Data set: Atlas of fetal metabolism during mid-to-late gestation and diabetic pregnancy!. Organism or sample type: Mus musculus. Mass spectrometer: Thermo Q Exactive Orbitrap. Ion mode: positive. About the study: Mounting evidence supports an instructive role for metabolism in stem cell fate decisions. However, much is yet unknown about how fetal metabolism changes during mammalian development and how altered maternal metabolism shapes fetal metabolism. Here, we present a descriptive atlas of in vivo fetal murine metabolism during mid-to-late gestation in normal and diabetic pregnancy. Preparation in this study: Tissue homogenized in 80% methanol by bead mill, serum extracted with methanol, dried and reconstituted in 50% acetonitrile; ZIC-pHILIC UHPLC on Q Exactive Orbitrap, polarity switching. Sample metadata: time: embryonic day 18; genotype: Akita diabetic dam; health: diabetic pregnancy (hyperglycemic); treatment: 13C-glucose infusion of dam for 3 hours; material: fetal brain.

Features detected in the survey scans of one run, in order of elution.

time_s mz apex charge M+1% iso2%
1273 304.9864 5.3e3 - - -
1273 119.0856 4.6e3 - - -
1273 220.1772 4.3e3 - - -
1276 212.1754 3.8e4 - - -
1276 203.0063 7.7e3 - - -
1276 149.1654 5.0e3 - - -
1280 341.9372 6.9e3 - - -
1280 192.1595 6.1e3 - - -
1280 139.0752 5.4e3 - - -
1280 145.0857 4.1e3 - - -
1283 403.9370 1.0e4 - - -
1283 216.1229 4.9e3 - - -
1283 152.1149 4.8e3 - - -
1283 170.1539 4.4e3 - - -
1287 250.9937 4.7e4 - - -
1287 145.0187 2.2e4 - - -
1287 188.1755 2.2e4 - - -
1287 199.9958 1.9e4 - - -
1287 178.9685 1.5e4 - - -
1287 325.9599 8.9e3 - - -
1287 260.9427 6.0e3 - - -
1287 198.1121 4.1e3 - - -
1290 119.0397 1.3e5 - - -
1290 197.0167 9.5e4 - - -
1290 217.1794 7.9e4 - - -
1290 142.0054 2.3e4 - - -
1290 163.0292 1.9e4 - - -
1290 282.9247 8.2e3 - - -
1290 347.9806 6.6e3 - - -
1290 180.0864 6.5e3 - - -
1290 244.1173 6.1e3 - - -
1290 415.9151 5.4e3 - - -
1290 342.1692 5.2e3 - - -
1290 235.9773 5.0e3 - - -
1290 149.0689 3.9e3 - - -
1297 212.1789 2.6e4 - - -
1297 112.0508 4.8e3 - - -
1300 212.0635 3.9e4 - - -
1300 212.1309 3.5e4 - - -
1300 96.0240 5.7e3 - - -
1300 251.9929 5.6e3 - - -
1300 297.9477 5.0e3 - - -
1300 153.9577 4.9e3 - - -
1300 275.9563 4.8e3 - - -
1300 199.0140 4.3e3 - - -
1300 159.1379 4.2e3 - - -
1303 281.9700 5.9e3 - - -
1303 172.1694 4.5e3 - - -
1303 192.1229 4.1e3 - - -
1303 171.0880 4.1e3 - - -
1307 233.9672 2.3e4 - - -
1307 247.9826 1.5e4 - - -
1307 277.9570 1.5e4 - - -
1307 216.0476 1.4e4 - - -
1307 453.9019 1.1e4 - - -
1307 89.0714 4.9e3 - - -
1307 306.9278 4.9e3 - - -
1307 125.0962 4.4e3 - - -
1307 117.1388 4.3e3 - - -
1307 191.1924 4.3e3 - - -
1310 419.9144 9.6e3 - - -
1310 360.9015 6.6e3 - - -
1310 188.0242 5.9e3 - - -
1310 191.1348 5.4e3 - - -
1310 136.9462 5.2e3 - - -
1310 91.0544 4.2e3 - - -
1314 82.0143 5.5e3 - - -
1314 149.1367 4.6e3 - - -
1317 352.9202 4.4e3 - - -
1317 118.1001 4.2e3 - - -
1320 251.9777 2.7e4 - - -
1320 157.0283 1.2e4 - - -
1320 162.0452 1.1e4 - - -
1320 203.9932 9.1e3 - - -
1320 145.0858 5.3e3 - - -
1320 191.0273 4.9e3 - - -
1324 95.0400 1.4e4 - - -
1324 212.9854 5.2e3 - - -
1324 400.8819 4.3e3 - - -
1324 175.0963 4.3e3 - - -
1327 199.9799 1.2e4 - - -
1327 218.1827 1.1e4 - - -
1327 294.0246 9.2e3 - - -
1331 165.0673 1.3e4 - - -
1331 212.0697 1.3e4 - - -
1331 260.9970 1.1e4 - - -
1331 168.0436 1.0e4 - - -
1331 437.9241 9.1e3 - - -
1331 235.9774 5.3e3 - - -
1334 121.0189 2.6e4 - - -
1334 337.9399 8.7e3 - - -
1334 96.0240 5.8e3 - - -
1334 284.2942 3.9e3 - - -
1338 212.1794 2.0e4 - - -
1338 256.1746 5.5e3 - - -
1338 162.9980 4.0e3 - - -
1338 299.9559 3.6e3 - - -
1341 173.0167 3.6e4 - - -
1341 167.0466 8.9e3 - - -
1341 107.0858 7.0e3 - - -
